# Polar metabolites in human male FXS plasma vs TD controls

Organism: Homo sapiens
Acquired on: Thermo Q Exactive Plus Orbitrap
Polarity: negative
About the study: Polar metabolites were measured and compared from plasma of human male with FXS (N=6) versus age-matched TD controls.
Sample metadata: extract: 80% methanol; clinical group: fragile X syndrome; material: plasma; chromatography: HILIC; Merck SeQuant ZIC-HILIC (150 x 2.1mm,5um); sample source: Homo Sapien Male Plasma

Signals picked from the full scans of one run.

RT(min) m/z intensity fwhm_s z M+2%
10.90 94.983 1.3e5 6 - -
10.90 218.905 1.3e5 12 - -
10.90 232.084 9.1e4 4 - -
10.90 164.071 7.2e4 26 - -
10.93 96.963 5.3e5 10 - -
10.93 216.981 3.5e5 14 - -
10.95 294.993 4.8e5 11 - -
10.95 293.997 1.5e5 10 - -
10.95 238.891 9.5e4 16 - -
10.95 117.054 7.9e4 20 - -
10.97 371.975 2.3e5 4 - -
10.97 95.012 9.0e4 22 - -
10.97 274.897 6.7e4 12 - -
10.98 450.948 1.4e5 4 1 -
11.00 136.050 7.7e5 17 - -
11.00 92.024 7.4e5 23 - -
11.00 159.067 6.3e5 25 - -
11.00 175.062 5.7e5 23 - -
11.00 108.019 5.1e5 7 - -
11.00 147.067 4.9e5 26 - -
11.00 186.078 4.5e5 25 - -
11.00 149.046 4.2e5 12 - -
11.00 172.062 4.0e5 7 - -
11.00 189.077 4.0e5 26 - -
11.00 187.062 3.6e5 23 - -
11.00 146.035 3.4e5 23 - -
11.00 177.077 3.2e5 12 - -
11.00 130.021 2.7e5 13 - -
11.00 502.930 2.6e5 6 1 15
11.00 116.024 2.4e5 26 - -
11.00 97.039 2.3e5 7 - -
11.00 184.062 2.3e5 23 - -
11.00 135.030 2.1e5 33 - -
11.00 152.045 2.1e5 7 - -
11.00 120.019 2.1e5 7 - -
11.00 138.066 2.1e5 7 - -
11.00 94.003 2.1e5 7 - -
11.00 150.030 2.0e5 23 - -
11.00 225.089 2.0e5 6 1 25
11.00 123.019 1.8e5 26 - -
11.00 134.071 1.6e5 7 - -
11.00 176.046 1.4e5 23 - -
11.00 172.051 1.3e5 4 - -
11.00 165.077 1.3e5 17 - -
11.00 98.035 1.2e5 6 - -
11.00 140.045 1.2e5 12 - -
11.00 211.073 1.2e5 9 - -
11.00 234.914 1.1e5 14 - -
11.00 199.073 1.1e5 9 - -
11.00 110.043 1.1e5 9 - -
11.00 79.029 1.0e5 6 - -
11.00 104.024 1.0e5 6 - -
11.00 223.073 9.0e4 8 - -
11.00 115.014 8.9e4 6 - -
11.00 100.003 8.9e4 14 - -
11.00 180.077 8.6e4 7 - -
11.00 108.032 8.6e4 9 - -
11.00 201.089 8.3e4 6 - -
11.00 187.073 7.0e4 10 - -
11.00 315.042 1.4e5 77 1 -
11.00 336.899 8.1e4 22 - -
11.02 171.067 6.8e5 26 - -
11.02 75.007 5.0e5 22 - -
11.02 90.970 4.2e5 25 - -
11.02 158.046 2.0e5 9 - -
11.02 174.946 1.8e5 98 - -
11.02 213.089 1.8e5 10 - -
11.02 177.041 1.1e5 22 - -
11.02 185.046 9.1e4 7 - -
11.02 149.035 8.8e4 10 - -
11.02 230.999 6.9e4 17 - -
11.07 175.024 9.8e4 14 - -
11.07 252.924 8.9e4 19 - -
11.09 210.931 2.9e5 29 - -
11.09 191.010 1.9e5 7 - -
11.12 78.965 3.0e5 17 - -
11.12 139.006 1.5e5 32 - -
11.12 98.035 9.1e4 9 - -
11.12 157.013 7.6e4 6 - -
11.12 89.036 6.7e4 10 - -
11.14 75.007 4.7e5 16 - -
11.14 120.065 3.8e5 16 - -
11.17 74.992 2.1e5 190 - -
11.17 172.949 8.6e4 14 - -
11.19 133.051 6.8e5 23 - -
11.19 160.051 3.4e5 26 - -
11.19 144.056 3.1e5 36 - -
11.19 119.024 3.0e5 23 - -
11.19 146.071 2.4e5 17 - -
11.19 108.038 2.3e5 25 - -
11.19 201.078 1.9e5 35 - -
11.19 210.078 1.8e5 25 - -
11.19 161.082 1.5e5 23 - -
11.19 89.013 1.5e5 22 - -
11.19 156.056 1.3e5 25 - -
11.19 135.019 1.3e5 29 - -
11.19 204.088 1.2e5 20 - -
11.19 135.066 1.1e5 14 - -
11.19 142.040 1.0e5 23 - -
11.19 158.071 1.0e5 20 - -
11.19 185.046 9.7e4 20 - -
11.19 176.082 8.7e4 16 - -
11.19 165.066 7.6e4 29 - -
11.19 188.093 7.5e4 20 - -
11.19 117.045 6.9e4 19 - -
11.19 141.066 6.6e4 20 - -
11.22 93.008 4.8e5 23 - -
11.22 162.066 3.8e5 33 - -
11.22 173.082 2.9e5 12 - -
11.22 198.078 2.8e5 23 - -
11.22 108.055 1.8e5 14 - -
11.22 188.057 1.6e5 12 - -
11.22 138.030 1.6e5 20 - -
11.22 174.066 1.6e5 22 - -
11.22 191.057 1.6e5 16 - -
11.22 162.077 1.5e5 23 - -
11.22 212.094 1.5e5 14 - -
11.22 154.061 1.5e5 51 - -
11.22 151.061 1.4e5 6 - -
11.22 76.003 1.4e5 12 - -
11.22 200.094 1.4e5 22 - -
11.22 203.093 1.3e5 13 - -
11.22 205.072 1.2e5 22 - -
11.22 118.003 1.2e5 9 - -
11.22 97.003 1.0e5 7 - -
11.22 123.030 9.7e4 4 - -
11.22 135.011 9.7e4 111 - -
11.22 94.971 9.1e4 6 - -
11.22 153.030 8.5e4 26 - -
11.22 182.046 8.2e4 13 - -
11.22 218.068 8.0e4 9 - -
11.22 115.029 7.7e4 9 - -
11.22 72.992 7.1e4 104 - -
11.22 148.014 7.0e4 29 - -
11.22 212.057 6.8e4 9 - -
11.22 192.077 6.8e4 12 - -
11.22 207.088 6.7e4 9 - -
11.22 138.055 6.7e4 13 - -
11.24 90.970 4.5e5 16 - -
11.24 165.018 8.0e4 135 - -
11.26 94.983 1.3e5 9 - -
11.29 200.057 1.6e5 13 - -
11.29 119.060 1.5e5 12 - -
11.29 183.067 1.4e5 35 - -
11.29 158.035 1.2e5 6 - -
11.29 191.093 1.1e5 16 - -
11.29 137.046 1.1e5 22 - -
11.29 169.051 1.1e5 35 - -
11.29 203.057 1.0e5 23 - -
11.29 162.030 9.9e4 12 - -
11.29 100.003 8.9e4 10 - -
11.29 217.073 7.7e4 10 - -
11.29 170.046 7.5e4 6 - -
11.29 167.057 7.4e4 14 - -
11.29 149.054 7.0e4 6 - -
11.29 95.012 6.7e4 9 - -
11.29 190.061 6.7e4 12 - -
11.31 78.965 3.3e5 10 - -
11.34 94.992 3.0e5 13 - -
11.34 94.976 1.8e5 10 - -
11.34 258.992 9.2e4 16 1 -
11.36 212.937 6.7e4 16 - -
11.38 154.998 8.4e4 13 - -
11.38 154.964 7.2e4 12 - -
11.41 172.949 1.1e5 10 - -
11.41 95.012 7.0e4 6 - -
11.43 328.023 1.3e5 23 2 -
11.43 285.155 1.2e5 16 - -
11.43 172.964 9.1e4 14 - -
11.43 118.008 7.4e4 39 - -
11.46 133.051 3.8e5 7 - -
11.46 205.072 7.4e4 9 - -
11.46 305.048 3.3e5 16 - -
11.48 89.013 9.9e4 9 - -
11.48 172.051 6.9e4 9 - -
11.53 133.051 2.8e5 6 - -
11.58 131.034 6.2e5 16 - -
11.60 320.034 1.4e5 15 - -
11.63 147.029 1.5e5 55 - -
11.65 172.949 1.1e5 14 - -
11.67 246.992 1.6e5 14 1 -
11.75 133.051 6.8e5 35 - -
11.75 187.062 3.7e5 35 - -
11.75 116.024 2.5e5 29 - -
11.75 94.003 2.4e5 7 - -
11.75 191.057 1.8e5 17 - -
11.75 146.054 1.6e5 17 - -
11.75 135.019 1.5e5 9 - -
11.75 200.057 1.5e5 28 - -
11.75 158.035 1.4e5 19 - -
11.75 98.035 1.2e5 6 - -
11.75 118.003 1.2e5 7 - -
11.75 158.071 1.1e5 29 - -
11.75 177.041 1.1e5 7 - -
11.75 213.078 1.0e5 46 - -
11.75 155.035 1.0e5 10 - -
11.75 185.046 9.9e4 14 - -
11.75 79.029 9.7e4 16 - -
11.75 182.046 9.4e4 13 - -
11.75 104.024 9.3e4 10 - -
